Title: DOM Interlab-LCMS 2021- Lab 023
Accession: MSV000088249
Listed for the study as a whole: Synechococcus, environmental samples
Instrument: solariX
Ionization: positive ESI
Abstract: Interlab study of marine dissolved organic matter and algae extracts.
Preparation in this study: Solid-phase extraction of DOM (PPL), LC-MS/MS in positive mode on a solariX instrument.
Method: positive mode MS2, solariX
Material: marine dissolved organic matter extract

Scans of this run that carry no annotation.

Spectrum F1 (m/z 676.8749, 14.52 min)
[
166.8244 | 880
167.1588 | 347
250.2357 | 526
356.0716 | 458
482.4594 | 572
500.4701 | 10000
501.4736 | 3564
502.4768 | 579
612.1838 | 1172
658.4923 | 928
659.4958 | 379
]

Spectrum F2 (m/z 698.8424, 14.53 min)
[
176.9697 | 1011
232.8302 | 6263
233.1647 | 2726
349.2440 | 1832
349.7456 | 1022
371.1034 | 4895
482.4598 | 927
501.4764 | 1061
612.1860 | 10000
691.7859 | 976
]

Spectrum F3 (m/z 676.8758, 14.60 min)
[
166.8243 | 865
167.1588 | 336
250.2357 | 503
482.4594 | 589
500.4701 | 10000
501.4735 | 3557
502.4769 | 549
612.1867 | 434
658.4924 | 951
659.4960 | 368
]

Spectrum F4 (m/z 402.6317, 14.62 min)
[
167.1588 | 927
201.1497 | 501
204.0638 | 408
229.1813 | 489
275.2386 | 512
285.2230 | 425
295.2285 | 500
303.2336 | 1174
305.2491 | 442
307.2650 | 3696
308.2683 | 863
309.2805 | 516
321.2443 | 4326
322.2477 | 1036
323.2237 | 397
325.2756 | 1110
327.2552 | 400
335.2600 | 1366
337.2758 | 1395
339.2549 | 604
353.2707 | 10000
354.2740 | 2749
355.0720 | 396
355.2499 | 440
369.3022 | 508
371.1038 | 582
373.2607 | 453
385.2970 | 1575
]

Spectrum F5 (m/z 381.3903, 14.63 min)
[
166.8243 | 6869
176.9698 | 2510
250.2357 | 6429
363.3127 | 2260
379.2477 | 10000
379.2841 | 8279
]

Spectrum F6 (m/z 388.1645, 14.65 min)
[
176.0927 | 389
279.2334 | 381
289.2179 | 714
305.2493 | 684
307.2286 | 8198
308.2319 | 1667
319.2650 | 305
325.2393 | 10000
326.2425 | 1847
337.2757 | 1304
338.2789 | 358
339.2549 | 7983
340.2582 | 1477
371.2812 | 360
381.2634 | 1862
383.3151 | 312
]

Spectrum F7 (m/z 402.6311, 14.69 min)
[
201.1497 | 805
221.0857 | 696
239.0963 | 494
245.1762 | 311
267.0006 | 342
275.2386 | 324
277.2543 | 400
303.2336 | 1444
307.2650 | 2744
308.2684 | 442
309.2806 | 406
321.2443 | 5610
322.2476 | 1263
335.2600 | 762
339.2549 | 700
353.2707 | 10000
354.2740 | 2605
355.0720 | 878
355.2500 | 450
356.0752 | 1681
385.2971 | 1453
386.3004 | 373
]

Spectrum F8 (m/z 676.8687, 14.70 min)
[
166.8243 | 886
167.1588 | 336
250.2357 | 469
482.4594 | 616
500.4700 | 10000
501.4735 | 3533
502.4769 | 567
611.1913 | 608
658.4924 | 912
659.4958 | 354
]

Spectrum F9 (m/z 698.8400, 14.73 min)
[
176.9697 | 2064
232.8302 | 10000
233.1646 | 4279
349.2440 | 2970
696.4047 | 4173
]

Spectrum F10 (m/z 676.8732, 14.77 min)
[
166.8243 | 800
250.2357 | 402
356.0714 | 2117
356.0770 | 521
371.1034 | 951
482.4594 | 637
500.4700 | 9175
501.4735 | 3147
502.4768 | 551
611.1591 | 301
611.1875 | 10000
611.2159 | 304
658.4925 | 806
659.4959 | 326
]

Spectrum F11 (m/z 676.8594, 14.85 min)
[
166.8243 | 887
167.1588 | 337
250.2357 | 424
371.1035 | 531
482.4594 | 724
500.4700 | 10000
501.4735 | 3489
502.4768 | 518
612.1866 | 1118
658.4924 | 780
659.4957 | 369
]

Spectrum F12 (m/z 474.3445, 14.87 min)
[
166.8243 | 569
176.9699 | 431
189.0953 | 2106
250.2351 | 433
277.1482 | 10000
278.1515 | 1190
309.1385 | 729
355.0721 | 438
358.0683 | 511
391.2868 | 435
405.3025 | 526
407.3176 | 443
423.3135 | 359
]

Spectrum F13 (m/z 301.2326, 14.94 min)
[
149.1333 | 354
173.1335 | 594
178.0358 | 748
191.1806 | 4385
192.1839 | 903
201.1650 | 3801
202.1684 | 656
209.1912 | 4473
210.1946 | 573
219.1757 | 1083
221.0857 | 322
237.1863 | 1412
241.2176 | 1160
255.1970 | 773
267.0006 | 307
269.2127 | 1749
287.2234 | 10000
288.2267 | 1932
299.3519 | 1360
]

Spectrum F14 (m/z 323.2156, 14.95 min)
[
176.9698 | 1950
209.1912 | 10000
288.2267 | 3466
321.2418 | 7615
]

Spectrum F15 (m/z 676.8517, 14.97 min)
[
166.8243 | 941
167.1588 | 362
250.2357 | 390
482.4595 | 776
500.4701 | 10000
501.4735 | 3447
502.4767 | 509
658.4922 | 866
]

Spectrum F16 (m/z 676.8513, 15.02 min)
[
166.8243 | 900
167.1588 | 346
178.0358 | 377
250.2356 | 434
355.0721 | 571
356.0714 | 4470
356.0766 | 1230
482.4593 | 765
500.4701 | 10000
501.4735 | 3479
502.4769 | 529
611.1912 | 880
612.1910 | 634
658.4925 | 867
]

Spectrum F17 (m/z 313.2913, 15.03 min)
[
176.9698 | 4290
245.2278 | 4458
311.2575 | 10000
]

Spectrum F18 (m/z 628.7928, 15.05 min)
[
223.0650 | 2817
224.0646 | 447
241.0756 | 359
297.0842 | 381
355.0720 | 2119
356.0712 | 504
371.1033 | 10000
372.1024 | 2430
372.1085 | 862
373.1001 | 1549
429.0912 | 335
445.1226 | 1947
446.1214 | 535
447.1193 | 371
]

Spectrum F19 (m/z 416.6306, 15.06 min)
[
157.0869 | 601
176.9698 | 503
186.0516 | 1261
203.1291 | 668
223.0650 | 1346
225.0617 | 912
267.0007 | 624
281.2491 | 565
297.0843 | 522
313.2392 | 662
317.2494 | 609
321.2806 | 3018
322.2841 | 666
323.2961 | 618
331.2648 | 631
335.2599 | 1372
349.2760 | 1177
353.2704 | 526
355.0719 | 725
356.0727 | 925
357.0688 | 563
367.2864 | 3638
368.2898 | 953
371.1034 | 9170
372.1029 | 10000
374.1000 | 619
399.3125 | 1122
415.0449 | 2299
]

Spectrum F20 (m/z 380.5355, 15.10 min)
[
177.1132 | 828
195.1239 | 3271
196.1272 | 304
257.2490 | 829
363.3126 | 10000
364.3159 | 2454
]

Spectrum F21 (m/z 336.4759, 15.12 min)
[
151.0974 | 10000
152.1007 | 540
195.1239 | 1242
257.2490 | 927
303.2336 | 798
319.2861 | 5396
320.2895 | 1096
]

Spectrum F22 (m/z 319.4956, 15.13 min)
[
151.0974 | 10000
176.9698 | 859
]

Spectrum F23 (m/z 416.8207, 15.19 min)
[
178.0357 | 385
267.0007 | 387
299.0636 | 1151
309.2443 | 407
317.2494 | 1134
321.2807 | 1455
322.2839 | 379
335.2600 | 4185
336.2633 | 1036
349.2759 | 689
351.2916 | 585
353.2705 | 671
355.0719 | 1243
356.0717 | 6362
358.0685 | 661
367.2864 | 10000
368.2898 | 2432
369.2657 | 805
371.1034 | 420
373.1002 | 395
373.2969 | 398
380.3393 | 555
387.2766 | 398
395.2792 | 357
399.3127 | 1216
401.2922 | 479
415.0450 | 1582
415.2841 | 421
]

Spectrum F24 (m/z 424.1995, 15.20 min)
[
176.9698 | 1171
355.0714 | 1098
373.0827 | 1084
407.3389 | 5714
408.3428 | 1167
422.2982 | 10000
]

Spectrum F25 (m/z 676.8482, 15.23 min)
[
166.8243 | 964
167.1587 | 336
250.2357 | 410
403.2840 | 342
482.4595 | 814
484.4752 | 928
485.4784 | 391
500.4701 | 10000
501.4734 | 3140
502.4770 | 580
658.4923 | 801
659.4961 | 358
]

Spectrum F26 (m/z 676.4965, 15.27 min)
[
166.8243 | 915
167.1588 | 384
250.2355 | 393
267.0006 | 418
355.0720 | 746
356.0754 | 2487
357.0688 | 846
357.0749 | 733
466.4642 | 370
482.4596 | 704
484.4751 | 3359
485.4784 | 1296
500.4701 | 10000
501.4735 | 3762
502.4769 | 499
610.1877 | 2844
612.1939 | 638
613.1842 | 2317
658.4924 | 941
659.4955 | 423
674.5242 | 580
676.5033 | 2262
]

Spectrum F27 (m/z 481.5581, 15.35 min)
[
176.9698 | 322
178.0359 | 1024
239.0964 | 1141
267.0008 | 425
281.0529 | 380
283.1768 | 561
306.0927 | 834
355.0722 | 919
356.0717 | 10000
371.1035 | 1030
421.2948 | 563
465.3812 | 1843
466.3844 | 363
479.2314 | 516
479.3009 | 400
479.3366 | 548
479.3734 | 385
]

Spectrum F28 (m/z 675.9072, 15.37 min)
[
166.8243 | 952
167.1588 | 331
242.2381 | 384
250.2355 | 420
466.4645 | 594
482.3197 | 1198
482.4590 | 784
484.4751 | 8188
485.4785 | 2554
486.4818 | 414
500.4701 | 10000
501.4735 | 3416
502.4775 | 378
639.4865 | 317
656.5117 | 375
658.4923 | 851
]

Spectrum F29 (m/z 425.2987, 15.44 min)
[
176.9698 | 354
178.0358 | 1081
204.0631 | 499
267.0007 | 388
281.0528 | 500
306.0928 | 1461
355.0720 | 1036
356.0717 | 10000
422.9977 | 506
423.2741 | 1837
423.3105 | 968
]

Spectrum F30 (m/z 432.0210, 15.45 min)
[
176.9699 | 801
185.1183 | 2900
203.1290 | 10000
204.1322 | 1079
217.1447 | 1227
233.1217 | 1907
245.1761 | 1620
259.1919 | 4302
260.1954 | 917
335.2964 | 1578
349.2760 | 1549
363.2914 | 1469
365.3069 | 1572
381.3021 | 4280
382.3053 | 1146
401.2921 | 4678
402.2958 | 1125
415.3078 | 2394
]

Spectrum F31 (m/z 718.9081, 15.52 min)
[
176.1683 | 894
264.2515 | 494
357.0687 | 728
510.4908 | 395
528.5015 | 10000
529.5050 | 3691
530.5083 | 662
612.1865 | 539
700.5396 | 456
]

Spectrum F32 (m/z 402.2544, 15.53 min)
[
176.9698 | 1880
264.7527 | 1934
319.2650 | 3872
321.2442 | 3401
333.2808 | 2113
339.2550 | 6172
351.2914 | 3706
353.2706 | 2483
357.0688 | 10000
]

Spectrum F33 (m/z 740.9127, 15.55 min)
[
148.1080 | 704
176.9698 | 783
185.1346 | 923
246.8461 | 10000
247.1805 | 4638
370.2675 | 3607
370.7696 | 1489
530.5089 | 835
733.2289 | 2183
734.2143 | 670
]

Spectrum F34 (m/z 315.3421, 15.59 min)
[
149.1334 | 838
151.1127 | 474
159.1178 | 352
176.9698 | 319
205.1963 | 3804
206.1997 | 584
215.1807 | 2045
216.1841 | 378
223.2070 | 3572
224.2103 | 525
233.1914 | 905
251.2020 | 1418
252.2055 | 312
255.2334 | 1144
269.2126 | 450
283.2285 | 2183
284.2316 | 405
298.3486 | 1761
301.2391 | 10000
302.2425 | 1964
313.2368 | 436
313.2757 | 572
]

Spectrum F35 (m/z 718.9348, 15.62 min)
[
176.1683 | 1036
264.2516 | 616
356.0717 | 374
528.5018 | 10000
529.5052 | 3447
530.5085 | 608
700.5394 | 463
]

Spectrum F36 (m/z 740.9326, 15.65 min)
[
148.1079 | 652
176.9697 | 526
185.1345 | 1166
246.8461 | 10000
247.1806 | 4701
337.2367 | 653
370.2676 | 3818
370.7696 | 1915
733.2317 | 1933
734.2161 | 709
]

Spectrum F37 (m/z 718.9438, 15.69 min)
[
176.1683 | 959
264.2515 | 601
357.0688 | 436
510.4908 | 343
528.5016 | 10000
529.5051 | 3564
530.5084 | 623
612.1847 | 764
700.5394 | 547
]

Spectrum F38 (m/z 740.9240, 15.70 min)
[
204.0630 | 319
246.8461 | 1557
247.1806 | 712
306.0924 | 403
357.0687 | 352
370.2678 | 514
528.4805 | 305
528.5018 | 10000
528.5229 | 304
612.1847 | 3580
718.5508 | 1005
733.2316 | 300
]

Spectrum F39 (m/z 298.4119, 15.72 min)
[
149.1744 | 666
176.1683 | 10000
176.9697 | 647
246.8462 | 712
264.2516 | 5812
]

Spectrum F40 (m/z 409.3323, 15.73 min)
[
176.9697 | 3467
407.2792 | 10000
407.3154 | 4037
]

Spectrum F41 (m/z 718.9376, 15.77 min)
[
176.1682 | 933
264.2515 | 430
355.0721 | 6050
356.0714 | 1362
356.0774 | 338
357.0687 | 1130
510.4907 | 442
528.5015 | 10000
529.5051 | 3645
530.5084 | 638
612.1840 | 2355
700.5394 | 510
]

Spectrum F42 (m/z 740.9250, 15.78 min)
[
246.8461 | 1086
247.1806 | 474
355.0721 | 10000
357.0688 | 443
]

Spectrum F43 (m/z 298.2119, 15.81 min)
[
149.1334 | 5173
149.1744 | 4363
163.1491 | 3910
176.9697 | 4014
247.2436 | 10000
265.2541 | 7647
]

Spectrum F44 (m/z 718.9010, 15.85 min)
[
176.1683 | 545
351.2527 | 339
355.0721 | 340
357.0689 | 779
528.5015 | 5771
529.5050 | 1886
530.5082 | 315
610.1877 | 10000
612.1867 | 348
700.5390 | 365
]

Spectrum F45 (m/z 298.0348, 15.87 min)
[
149.1744 | 836
152.5478 | 2038
203.3956 | 1566
203.3974 | 10000
203.7318 | 1146
]

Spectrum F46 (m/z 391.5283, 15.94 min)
[
149.0242 | 10000
150.0276 | 553
167.0349 | 6719
168.0382 | 474
195.1238 | 357
239.0964 | 313
279.1608 | 346
355.0720 | 4504
377.3284 | 846
]

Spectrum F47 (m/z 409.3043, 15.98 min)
[
176.9698 | 2440
407.2791 | 10000
407.3152 | 3391
]

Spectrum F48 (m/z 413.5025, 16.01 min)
[
171.0063 | 504
207.1365 | 647
301.1428 | 3416
302.1461 | 569
391.2867 | 10000
]

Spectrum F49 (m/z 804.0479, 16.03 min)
[
149.0242 | 1242
167.0348 | 306
413.2686 | 10000
414.2720 | 2712
415.2754 | 351
]

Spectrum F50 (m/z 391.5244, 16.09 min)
[
149.0242 | 10000
150.0276 | 657
167.0349 | 7305
176.9698 | 415
261.1500 | 533
279.1607 | 2078
298.3485 | 944
]

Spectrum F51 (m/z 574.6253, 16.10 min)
[
313.2756 | 5679
314.2789 | 1108
331.2862 | 10000
332.2896 | 2142
539.2915 | 4705
540.2949 | 1500
557.3023 | 311
]
